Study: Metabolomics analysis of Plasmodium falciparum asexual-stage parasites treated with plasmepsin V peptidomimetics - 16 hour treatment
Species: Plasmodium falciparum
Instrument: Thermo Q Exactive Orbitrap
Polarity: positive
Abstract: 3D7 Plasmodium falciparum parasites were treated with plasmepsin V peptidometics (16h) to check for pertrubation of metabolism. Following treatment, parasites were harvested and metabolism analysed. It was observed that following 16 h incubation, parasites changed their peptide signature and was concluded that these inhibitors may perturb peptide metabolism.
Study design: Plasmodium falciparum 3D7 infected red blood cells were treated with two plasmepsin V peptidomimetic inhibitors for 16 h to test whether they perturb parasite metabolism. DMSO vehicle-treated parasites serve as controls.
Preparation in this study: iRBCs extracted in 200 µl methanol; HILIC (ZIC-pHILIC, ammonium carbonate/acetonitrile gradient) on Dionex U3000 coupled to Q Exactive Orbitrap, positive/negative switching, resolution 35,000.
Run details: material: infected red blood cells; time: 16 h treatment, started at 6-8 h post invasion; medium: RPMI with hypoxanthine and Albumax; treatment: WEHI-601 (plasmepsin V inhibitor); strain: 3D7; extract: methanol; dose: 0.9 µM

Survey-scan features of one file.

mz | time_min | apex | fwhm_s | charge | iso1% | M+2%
878.565 | 16.51 | 3.4e4 | 28 | - | - | -
545.708 | 16.51 | 3.2e4 | 10 | - | - | -
172.985 | 16.53 | 1.1e5 | 5 | - | - | -
740.653 | 16.53 | 5.6e4 | 31 | - | - | -
498.401 | 16.53 | 4.9e4 | 23 | - | - | -
272.233 | 16.53 | 3.2e4 | 9 | - | - | -
640.697 | 16.54 | 8.8e4 | 49 | - | - | -
778.609 | 16.54 | 4.6e4 | 17 | - | - | -
745.618 | 16.54 | 3.9e4 | 24 | - | - | -
683.625 | 16.54 | 3.5e4 | 19 | - | - | -
642.972 | 16.54 | 3.4e4 | 14 | - | - | -
976.523 | 16.54 | 3.3e4 | 15 | - | - | -
303.047 | 16.54 | 3.2e4 | 7 | - | - | -
340.180 | 16.56 | 4.4e4 | 8 | - | - | -
213.178 | 16.56 | 3.7e4 | 4 | - | - | -
752.585 | 16.56 | 3.7e4 | 18 | - | - | -
627.677 | 16.56 | 3.4e4 | 8 | - | - | -
676.657 | 16.57 | 9.7e4 | 37 | - | - | -
605.018 | 16.57 | 6.6e4 | 16 | - | - | -
614.670 | 16.57 | 6.3e4 | 44 | - | - | -
795.596 | 16.57 | 5.1e4 | 12 | - | - | -
838.611 | 16.59 | 6.6e4 | 32 | - | - | -
405.009 | 16.59 | 6.2e4 | 14 | - | - | -
840.608 | 16.59 | 5.2e4 | 26 | - | - | -
414.741 | 16.59 | 4.1e4 | 22 | - | - | -
651.632 | 16.59 | 3.2e4 | 5 | - | - | -
584.089 | 16.61 | 1.6e5 | 13 | - | - | -
340.192 | 16.61 | 1.0e5 | 6 | - | - | -
227.139 | 16.61 | 6.4e4 | 6 | - | - | -
340.293 | 16.61 | 4.3e4 | 11 | - | - | -
645.663 | 16.61 | 3.8e4 | 9 | - | - | -
370.753 | 16.62 | 5.7e4 | 29 | - | - | -
280.162 | 16.62 | 3.3e4 | 12 | - | - | -
738.656 | 16.64 | 8.0e4 | 41 | - | - | -
146.980 | 16.66 | 7.1e4 | 279 | - | - | -
212.116 | 16.66 | 3.9e4 | 20 | - | - | -
251.164 | 16.67 | 7.0e4 | 33 | - | - | -
400.243 | 16.67 | 4.6e4 | 53 | - | - | -
236.181 | 16.67 | 3.3e4 | 4 | - | - | -
638.700 | 16.69 | 1.4e5 | 48 | - | - | -
440.787 | 16.69 | 4.8e4 | 13 | - | - | -
786.564 | 16.72 | 5.3e4 | 9 | - | - | -
398.324 | 16.77 | 4.9e4 | 6 | - | - | -
340.339 | 16.77 | 4.6e4 | 9 | - | - | -
163.075 | 16.79 | 4.7e4 | 8 | - | - | -
165.055 | 16.79 | 3.9e4 | 7 | - | - | -
435.332 | 16.79 | 3.3e4 | 19 | - | - | -
279.686 | 16.80 | 1.7e5 | 23 | 2 | 38 | -
452.699 | 16.80 | 3.6e4 | 8 | - | - | -
302.898 | 16.80 | 3.5e4 | 28 | - | - | -
744.081 | 16.82 | 1.3e5 | 13 | 1 | 32 | -
622.725 | 16.82 | 3.6e4 | 8 | - | - | -
193.143 | 16.84 | 3.5e4 | 32 | - | - | -
372.544 | 16.85 | 1.8e5 | 13 | 2 | 32 | -
261.037 | 16.85 | 5.8e4 | 11 | - | - | -
387.248 | 16.87 | 3.4e4 | 22 | - | - | -
337.171 | 16.87 | 3.3e4 | 8 | - | - | -
278.063 | 16.89 | 6.7e4 | 17 | - | - | -
298.993 | 16.90 | 6.6e4 | 14 | - | - | -
393.311 | 16.90 | 5.1e4 | 14 | - | - | -
430.125 | 16.92 | 1.0e5 | 127 | - | - | -
340.203 | 16.92 | 5.8e4 | 71 | - | - | -
748.608 | 16.92 | 3.4e4 | 6 | - | - | -
302.564 | 16.94 | 6.6e4 | 5 | - | - | -
220.030 | 16.97 | 2.2e5 | 16 | - | - | -
336.949 | 16.97 | 5.1e4 | 15 | - | - | -
412.795 | 16.97 | 3.6e4 | 6 | - | - | -
298.813 | 16.99 | 5.0e4 | 31 | - | - | -
221.024 | 17.02 | 1.9e5 | 17 | - | - | -
203.052 | 17.02 | 5.0e4 | 10 | - | - | -
194.084 | 17.02 | 4.9e4 | 14 | - | - | -
622.726 | 17.02 | 4.6e4 | 12 | - | - | -
484.716 | 17.02 | 3.9e4 | 11 | - | - | -
696.656 | 17.04 | 3.2e4 | 18 | - | - | -
374.155 | 17.05 | 7.0e4 | 13 | 1 | 16 | -
453.409 | 17.05 | 5.6e4 | 21 | - | - | -
88.076 | 17.05 | 3.6e4 | 19 | - | - | -
250.843 | 17.07 | 4.1e4 | 30 | - | - | -
340.327 | 17.08 | 8.4e4 | 7 | - | - | -
340.179 | 17.08 | 6.5e4 | 7 | 2 | 42 | -
212.129 | 17.08 | 4.9e4 | 11 | - | - | -
227.213 | 17.08 | 4.8e4 | 7 | - | - | -
453.448 | 17.08 | 4.6e4 | 10 | - | - | -
453.220 | 17.08 | 4.3e4 | 5 | - | - | -
234.833 | 17.08 | 4.2e4 | 22 | - | - | -
227.131 | 17.08 | 3.8e4 | 12 | - | - | -
212.056 | 17.08 | 3.5e4 | 5 | - | - | -
340.190 | 17.10 | 8.9e4 | 7 | 2 | 44 | -
340.340 | 17.10 | 6.4e4 | 7 | - | - | -
227.137 | 17.10 | 5.2e4 | 6 | - | - | -
212.061 | 17.10 | 5.1e4 | 8 | - | - | -
176.894 | 17.13 | 4.3e4 | 32 | - | - | -
372.746 | 17.13 | 3.6e4 | 10 | - | - | -
290.800 | 17.13 | 3.4e4 | 16 | - | - | -
310.829 | 17.17 | 8.8e4 | 38 | - | - | -
216.868 | 17.17 | 5.4e4 | 34 | - | - | -
340.315 | 17.17 | 4.3e4 | 25 | - | - | -
143.154 | 17.17 | 3.4e4 | 8 | - | - | -
215.129 | 17.17 | 3.3e4 | 9 | - | - | -
134.045 | 17.20 | 6.0e4 | 13 | - | - | -
340.293 | 17.20 | 5.1e4 | 10 | - | - | -
304.248 | 17.20 | 3.2e4 | 10 | - | - | -
177.050 | 17.23 | 1.6e5 | 13 | - | - | -
160.901 | 17.23 | 1.4e5 | 68 | - | - | -
215.006 | 17.23 | 1.2e5 | 13 | - | - | -
247.166 | 17.23 | 4.3e4 | 14 | - | - | -
294.206 | 17.23 | 3.6e4 | 12 | - | - | -
227.151 | 17.25 | 4.4e4 | 10 | - | - | -
341.083 | 17.27 | 3.9e4 | 12 | - | - | -
340.717 | 17.27 | 3.6e4 | 5 | - | - | -
484.275 | 17.30 | 1.1e5 | 14 | 1 | 29 | -
415.992 | 17.30 | 7.6e4 | 12 | - | - | -
194.033 | 17.30 | 5.6e4 | 16 | - | - | -
191.139 | 17.30 | 3.4e4 | 10 | - | - | -
340.081 | 17.32 | 3.3e5 | 12 | - | - | -
378.036 | 17.32 | 2.0e5 | 11 | 1 | 9 | 10
1070.313 | 17.32 | 6.1e4 | 6 | 1 | 60 | -
689.068 | 17.33 | 1.9e5 | 14 | - | - | -
243.644 | 17.33 | 7.5e4 | 11 | - | - | -
221.042 | 17.33 | 4.3e4 | 7 | - | - | -
431.131 | 17.33 | 3.4e4 | 10 | - | - | -
727.025 | 17.35 | 1.8e5 | 14 | 1 | 26 | 30
825.000 | 17.37 | 5.3e4 | 12 | - | - | -
175.119 | 17.37 | 4.6e4 | 26 | - | - | -
212.068 | 17.37 | 3.6e4 | 14 | - | - | -
347.166 | 17.38 | 1.3e5 | 15 | 1 | 23 | -
673.096 | 17.38 | 1.0e5 | 15 | 1 | 17 | 32
484.115 | 17.38 | 8.1e4 | 14 | - | - | -
691.067 | 17.38 | 6.1e4 | 11 | - | - | -
105.102 | 17.38 | 3.3e4 | 12 | - | - | -
346.046 | 17.40 | 2.7e5 | 14 | 1 | 18 | 13
711.049 | 17.40 | 8.8e4 | 14 | - | - | -
690.071 | 17.40 | 6.0e4 | 13 | - | - | -
204.006 | 17.40 | 4.1e4 | 9 | - | - | -
764.976 | 17.40 | 3.9e4 | 4 | - | - | -
908.261 | 17.40 | 3.5e4 | 11 | - | - | -
862.955 | 17.40 | 3.3e4 | 10 | - | - | -
635.139 | 17.41 | 1.7e5 | 14 | 1 | 32 | 8
209.069 | 17.41 | 1.3e5 | 22 | - | - | -
787.045 | 17.41 | 7.7e4 | 16 | - | - | -
342.264 | 17.41 | 5.2e4 | 4 | - | - | -
244.201 | 17.41 | 5.0e4 | 15 | - | - | -
239.139 | 17.43 | 4.2e4 | 5 | - | - | -
462.850 | 17.43 | 3.5e4 | 18 | - | - | -
272.233 | 17.45 | 3.8e4 | 5 | - | - | -
88.075 | 17.45 | 3.5e4 | 25 | - | - | -
712.054 | 17.45 | 3.3e4 | 17 | - | - | -
174.087 | 17.45 | 3.3e4 | 12 | - | - | -
262.912 | 17.46 | 7.2e4 | 19 | - | - | -
299.712 | 17.46 | 5.7e4 | 5 | - | - | -
243.074 | 17.46 | 5.6e4 | 15 | - | - | -
250.188 | 17.46 | 5.1e4 | 103 | - | - | -
300.867 | 17.48 | 3.5e4 | 12 | - | - | -
340.315 | 17.50 | 4.1e4 | 7 | - | - | -
187.000 | 17.51 | 1.8e5 | 20 | - | - | -
246.937 | 17.51 | 4.5e4 | 10 | - | - | -
319.160 | 17.53 | 1.0e5 | 18 | 1 | 13 | -
224.956 | 17.55 | 1.0e5 | 18 | - | - | -
340.329 | 17.55 | 7.0e4 | 9 | 2 | 46 | -
204.027 | 17.55 | 5.4e4 | 18 | - | - | -
340.178 | 17.55 | 4.9e4 | 21 | - | - | -
285.742 | 17.55 | 4.0e4 | 29 | - | - | -
227.129 | 17.55 | 3.5e4 | 8 | - | - | -
453.452 | 17.55 | 3.5e4 | 15 | - | - | -
205.118 | 17.60 | 7.6e4 | 16 | - | - | -
208.982 | 17.61 | 4.3e4 | 18 | - | - | -
227.151 | 17.65 | 4.8e4 | 10 | - | - | -
453.258 | 17.66 | 3.5e4 | 9 | - | - | -
249.205 | 17.68 | 3.3e4 | 7 | - | - | -
196.878 | 17.70 | 1.1e5 | 42 | - | - | -
262.139 | 17.70 | 9.4e4 | 17 | - | - | -
340.293 | 17.70 | 5.7e4 | 15 | - | - | -
545.957 | 17.70 | 5.0e4 | 16 | - | - | -
144.927 | 17.72 | 5.7e4 | 41 | - | - | -
195.065 | 17.72 | 4.6e4 | 11 | - | - | -
249.071 | 17.75 | 6.7e4 | 12 | - | - | -
340.339 | 17.75 | 5.9e4 | 12 | - | - | -
227.217 | 17.75 | 3.8e4 | 11 | - | - | -
212.133 | 17.75 | 3.6e4 | 11 | - | - | -
453.464 | 17.75 | 3.4e4 | 6 | - | - | -
287.027 | 17.76 | 5.8e4 | 11 | - | - | -
230.853 | 17.76 | 3.5e4 | 5 | - | - | -
221.150 | 17.76 | 3.4e4 | 11 | - | - | -
340.326 | 17.78 | 6.4e4 | 13 | 2 | 54 | -
158.922 | 17.80 | 1.0e5 | 40 | - | - | -
508.002 | 17.82 | 9.9e4 | 79 | - | - | -
294.855 | 17.82 | 6.5e4 | 25 | - | - | -
212.116 | 17.82 | 4.6e4 | 56 | - | - | -
497.336 | 17.82 | 3.7e4 | 12 | - | - | -
462.193 | 17.82 | 3.4e4 | 13 | - | - | -
340.095 | 17.82 | 3.2e4 | 7 | - | - | -
302.565 | 17.83 | 5.8e4 | 11 | - | - | -
340.314 | 17.83 | 5.3e4 | 26 | - | - | -
290.145 | 17.83 | 5.3e4 | 17 | - | - | -
351.250 | 17.83 | 4.5e4 | 5 | - | - | -
194.877 | 17.83 | 4.2e4 | 27 | - | - | -
177.054 | 17.83 | 3.4e4 | 8 | - | - | -
120.966 | 17.85 | 3.8e4 | 4 | - | - | -
221.117 | 17.85 | 3.6e4 | 5 | - | - | -
453.410 | 17.87 | 6.9e4 | 35 | - | - | -
180.904 | 17.87 | 5.1e4 | 32 | - | - | -
227.138 | 17.88 | 4.4e4 | 14 | - | - | -
212.078 | 17.88 | 3.6e4 | 10 | - | - | -
178.903 | 17.92 | 3.7e4 | 25 | - | - | -
142.948 | 17.93 | 5.1e4 | 33 | - | - | -
244.201 | 17.98 | 4.4e4 | 26 | - | - | -
278.881 | 18.00 | 3.6e4 | 28 | - | - | -
414.290 | 18.00 | 3.2e4 | 6 | - | - | -
398.324 | 18.02 | 4.1e4 | 4 | - | - | -
212.056 | 18.03 | 4.1e4 | 3 | - | - | -
227.130 | 18.03 | 4.0e4 | 7 | - | - | -
245.186 | 18.05 | 6.0e4 | 11 | - | - | -
227.212 | 18.05 | 4.6e4 | 8 | - | - | -
212.129 | 18.05 | 4.6e4 | 5 | - | - | -
412.795 | 18.05 | 3.9e4 | 6 | - | - | -
453.450 | 18.07 | 4.9e4 | 4 | - | - | -
340.203 | 18.08 | 4.8e4 | 9 | - | - | -
682.516 | 18.10 | 4.0e4 | 8 | - | - | -
312.217 | 18.10 | 3.9e4 | 21 | - | - | -
340.191 | 18.12 | 9.3e4 | 7 | - | - | -
340.293 | 18.12 | 5.8e4 | 25 | - | - | -
227.138 | 18.12 | 5.6e4 | 8 | - | - | -
212.062 | 18.12 | 5.1e4 | 6 | - | - | -
227.219 | 18.12 | 4.1e4 | 5 | - | - | -
340.840 | 18.12 | 3.2e4 | 5 | - | - | -
340.302 | 18.13 | 9.5e4 | 173 | - | - | -
351.249 | 18.13 | 5.5e4 | 14 | - | - | -
453.239 | 18.13 | 5.0e4 | 9 | - | - | -
206.945 | 18.13 | 4.2e4 | 12 | - | - | -
150.979 | 18.13 | 3.6e4 | 10 | - | - | -
453.429 | 18.13 | 3.5e4 | 5 | - | - | -
228.927 | 18.13 | 3.3e4 | 11 | - | - | -
190.971 | 18.15 | 6.0e4 | 12 | - | - | -
167.053 | 18.15 | 3.2e4 | 8 | - | - | -
168.989 | 18.17 | 1.2e5 | 15 | - | - | -
330.073 | 18.17 | 6.6e4 | 41 | - | - | -
186.016 | 18.17 | 5.0e4 | 12 | - | - | -
218.984 | 18.17 | 4.0e4 | 23 | - | - | -
212.078 | 18.18 | 3.2e4 | 8 | - | - | -
223.096 | 18.22 | 1.5e5 | 399 | - | - | -
302.565 | 18.22 | 6.3e4 | 21 | - | - | -
340.315 | 18.22 | 5.2e4 | 16 | - | - | -
162.076 | 18.22 | 5.0e4 | 39 | - | - | -
249.205 | 18.22 | 3.8e4 | 19 | - | - | -
196.868 | 18.22 | 3.6e4 | 18 | - | - | -
180.894 | 18.22 | 3.3e4 | 4 | - | - | -
174.886 | 18.27 | 6.5e4 | 32 | - | - | -
375.224 | 18.27 | 4.0e4 | 9 | - | - | -
211.108 | 18.27 | 3.9e4 | 18 | - | - | -
128.070 | 18.27 | 3.6e4 | 9 | - | - | -
340.179 | 18.29 | 1.2e5 | 12 | 2 | 44 | -
227.131 | 18.29 | 6.9e4 | 8 | - | - | -
212.056 | 18.29 | 6.4e4 | 8 | - | - | -
453.220 | 18.29 | 6.1e4 | 9 | - | - | -
212.128 | 18.29 | 6.1e4 | 10 | - | - | -
227.212 | 18.29 | 5.8e4 | 10 | - | - | -
453.447 | 18.29 | 5.2e4 | 10 | - | - | -
383.216 | 18.29 | 5.1e4 | 22 | - | - | -
194.084 | 18.29 | 4.3e4 | 49 | - | - | -
340.828 | 18.29 | 4.1e4 | 9 | - | - | -
188.115 | 18.30 | 1.0e5 | 13 | 2 | 23 | -
148.060 | 18.30 | 4.5e4 | 29 | - | - | -
120.966 | 18.30 | 3.4e4 | 22 | - | - | -
526.373 | 18.34 | 3.4e4 | 14 | - | - | -
158.154 | 18.35 | 5.5e4 | 10 | - | - | -
106.086 | 18.35 | 3.4e4 | 7 | - | - | -
193.143 | 18.40 | 3.6e4 | 13 | - | - | -
285.241 | 18.42 | 1.5e5 | 207 | - | - | -
342.265 | 18.42 | 4.1e4 | 22 | - | - | -
469.124 | 18.42 | 3.2e4 | 13 | - | - | -
314.964 | 18.44 | 8.2e4 | 15 | - | - | -
310.008 | 18.45 | 2.8e5 | 15 | - | - | -
292.982 | 18.45 | 6.0e4 | 13 | - | - | -
327.008 | 18.45 | 5.1e4 | 65 | - | - | -
416.012 | 18.47 | 8.8e4 | 17 | - | - | -
330.938 | 18.47 | 8.0e4 | 12 | - | - | -
431.987 | 18.47 | 4.1e4 | 16 | - | - | -
400.039 | 18.49 | 6.4e4 | 14 | - | - | -
452.359 | 18.49 | 6.2e4 | 169 | - | - | -
711.143 | 18.49 | 5.6e4 | 10 | - | - | -
733.124 | 18.49 | 5.2e4 | 11 | - | - | -
606.084 | 18.49 | 5.0e4 | 13 | - | - | -
394.031 | 18.50 | 2.3e5 | 15 | 1 | 17 | 14
749.094 | 18.50 | 3.7e4 | 8 | - | - | -
378.057 | 18.52 | 3.1e5 | 16 | 1 | 15 | -
513.979 | 18.52 | 7.2e4 | 15 | - | - | -
310.085 | 18.52 | 6.8e4 | 31 | - | - | -
212.074 | 18.52 | 5.5e4 | 110 | - | - | -
430.627 | 18.52 | 3.3e4 | 9 | - | - | -
340.216 | 18.54 | 1.2e5 | 385 | - | - | -
268.104 | 18.54 | 9.2e4 | 244 | - | - | -
453.277 | 18.54 | 6.9e4 | 340 | - | - | -
302.565 | 18.54 | 4.7e4 | 5 | - | - | -
215.094 | 18.55 | 3.9e4 | 10 | - | - | -
309.094 | 18.57 | 1.9e5 | 34 | - | - | -
176.961 | 18.57 | 1.5e5 | 17 | - | - | -
167.034 | 18.57 | 1.4e5 | 104 | - | - | -
239.127 | 18.57 | 7.0e4 | 148 | - | - | -
257.152 | 18.57 | 5.8e4 | 57 | - | - | -
183.065 | 18.57 | 5.3e4 | 14 | - | - | -
218.110 | 18.57 | 5.2e4 | 66 | - | - | -
498.005 | 18.57 | 4.6e4 | 12 | - | - | -
239.139 | 18.57 | 4.1e4 | 25 | - | - | -
193.988 | 18.57 | 3.9e4 | 10 | - | - | -
306.075 | 18.57 | 3.7e4 | 10 | - | - | -
205.086 | 18.57 | 3.3e4 | 12 | - | - | -
453.429 | 18.57 | 3.2e4 | 31 | - | - | -
340.302 | 18.58 | 1.1e5 | 157 | - | - | -
453.409 | 18.58 | 7.0e4 | 48 | - | - | -
151.096 | 18.58 | 5.2e4 | 38 | - | - | -
212.116 | 18.58 | 4.7e4 | 38 | - | - | -
133.028 | 18.60 | 4.2e4 | 12 | - | - | -
294.835 | 18.60 | 4.1e4 | 13 | - | - | -
310.242 | 18.60 | 3.2e4 | 25 | - | - | -
293.098 | 18.62 | 5.5e4 | 19 | - | - | -
166.050 | 18.64 | 2.6e5 | 344 | - | - | -
100.112 | 18.64 | 1.1e5 | 359 | - | - | -
276.196 | 18.64 | 7.5e4 | 195 | - | - | -
148.039 | 18.64 | 5.3e4 | 43 | - | - | -
278.861 | 18.65 | 5.1e4 | 18 | - | - | -
340.179 | 18.67 | 7.5e4 | 15 | 2 | 37 | -
453.220 | 18.67 | 4.7e4 | 12 | - | - | -
132.102 | 18.67 | 4.4e4 | 62 | - | - | -
212.128 | 18.67 | 4.2e4 | 20 | - | - | -
453.395 | 18.67 | 4.2e4 | 6 | - | - | -
212.056 | 18.67 | 4.1e4 | 17 | - | - | -
213.177 | 18.67 | 4.1e4 | 10 | - | - | -
137.983 | 18.68 | 4.9e4 | 17 | - | - | -
304.248 | 18.68 | 3.4e4 | 8 | - | - | -
142.938 | 18.70 | 7.5e4 | 43 | - | - | -
173.081 | 18.70 | 5.2e4 | 227 | - | - | -
153.957 | 18.70 | 3.6e4 | 20 | - | - | -
158.912 | 18.72 | 8.2e4 | 52 | - | - | -
340.191 | 18.74 | 6.0e4 | 12 | - | - | -
218.974 | 18.74 | 4.8e4 | 27 | - | - | -
120.966 | 18.74 | 4.0e4 | 8 | - | - | -
277.730 | 18.75 | 4.0e4 | 6 | - | - | -
373.233 | 18.77 | 8.0e4 | 300 | - | - | -
340.293 | 18.77 | 7.4e4 | 24 | - | - | -
294.206 | 18.77 | 4.6e4 | 26 | - | - | -
130.966 | 18.77 | 3.9e4 | 9 | - | - | -
227.151 | 18.79 | 4.8e4 | 15 | - | - | -
340.717 | 18.79 | 3.9e4 | 14 | - | - | -
207.155 | 18.80 | 4.5e4 | 10 | - | - | -
227.199 | 18.82 | 5.8e4 | 62 | - | - | -
312.217 | 18.85 | 3.9e4 | 10 | - | - | -
198.943 | 18.87 | 4.5e4 | 57 | - | - | -
332.257 | 18.90 | 3.5e4 | 6 | - | - | -
180.894 | 18.92 | 3.8e4 | 23 | - | - | -
158.922 | 18.92 | 3.6e4 | 28 | - | - | -
453.257 | 18.92 | 3.3e4 | 9 | - | - | -
340.327 | 18.94 | 5.5e4 | 5 | - | - | -
120.966 | 18.94 | 4.2e4 | 5 | - | - | -
446.084 | 18.94 | 3.7e4 | 9 | - | - | -
227.213 | 18.94 | 3.6e4 | 8 | - | - | -
212.129 | 18.94 | 3.3e4 | 10 | - | - | -
453.447 | 18.94 | 3.2e4 | 10 | - | - | -
340.203 | 18.97 | 5.2e4 | 30 | - | - | -
424.102 | 18.99 | 1.7e5 | 13 | 1 | 23 | -
221.117 | 18.99 | 3.4e4 | 6 | - | - | -
346.047 | 19.00 | 3.9e4 | 27 | - | - | -
163.075 | 19.02 | 3.9e4 | 9 | - | - | -
344.049 | 19.02 | 3.9e4 | 12 | - | - | -
306.093 | 19.04 | 8.9e4 | 15 | - | - | -
328.075 | 19.05 | 3.7e4 | 12 | - | - | -
343.306 | 19.07 | 9.8e4 | 169 | - | - | -
340.189 | 19.07 | 8.3e4 | 4 | 2 | 37 | -
302.565 | 19.07 | 5.6e4 | 6 | 3 | 61 | -
340.315 | 19.07 | 4.6e4 | 6 | 2 | 44 | -
227.138 | 19.07 | 4.0e4 | 6 | - | - | -
212.059 | 19.07 | 3.7e4 | 5 | - | - | -
330.073 | 19.09 | 7.7e4 | 95 | - | - | -
97.991 | 19.11 | 8.3e4 | 44 | - | - | -
212.116 | 19.11 | 3.2e4 | 28 | - | - | -
340.293 | 19.12 | 5.8e4 | 10 | - | - | -
340.202 | 19.12 | 5.8e4 | 5 | - | - | -
120.966 | 19.17 | 5.0e4 | 4 | - | - | -
306.075 | 19.22 | 4.0e4 | 14 | - | - | -
226.180 | 19.24 | 4.8e4 | 59 | - | - | -
682.518 | 19.26 | 3.6e4 | 10 | - | - | -
332.257 | 19.31 | 4.6e4 | 4 | - | - | -
227.129 | 19.32 | 3.6e4 | 8 | - | - | -
227.137 | 19.37 | 4.5e4 | 7 | - | - | -
453.238 | 19.37 | 4.0e4 | 5 | - | - | -
212.061 | 19.37 | 3.3e4 | 5 | - | - | -
340.315 | 19.39 | 5.7e4 | 15 | 2 | 50 | -
453.430 | 19.39 | 3.8e4 | 6 | - | - | -
145.097 | 19.39 | 3.6e4 | 9 | - | - | -
97.991 | 19.41 | 8.0e4 | 6 | - | - | -
234.077 | 19.46 | 1.0e5 | 135 | - | - | -
212.128 | 19.46 | 4.6e4 | 5 | - | - | -
177.957 | 19.47 | 3.4e4 | 21 | - | - | -
387.247 | 19.47 | 3.3e4 | 9 | - | - | -
244.202 | 19.47 | 3.2e4 | 7 | - | - | -
97.991 | 19.53 | 1.1e5 | 19 | - | - | -
104.070 | 19.54 | 6.0e4 | 90 | - | - | -
342.265 | 19.54 | 4.3e4 | 23 | - | - | -
453.410 | 19.56 | 6.5e4 | 12 | - | - | -
120.966 | 19.58 | 3.7e4 | 21 | - | - | -
128.070 | 19.59 | 4.2e4 | 12 | - | - | -
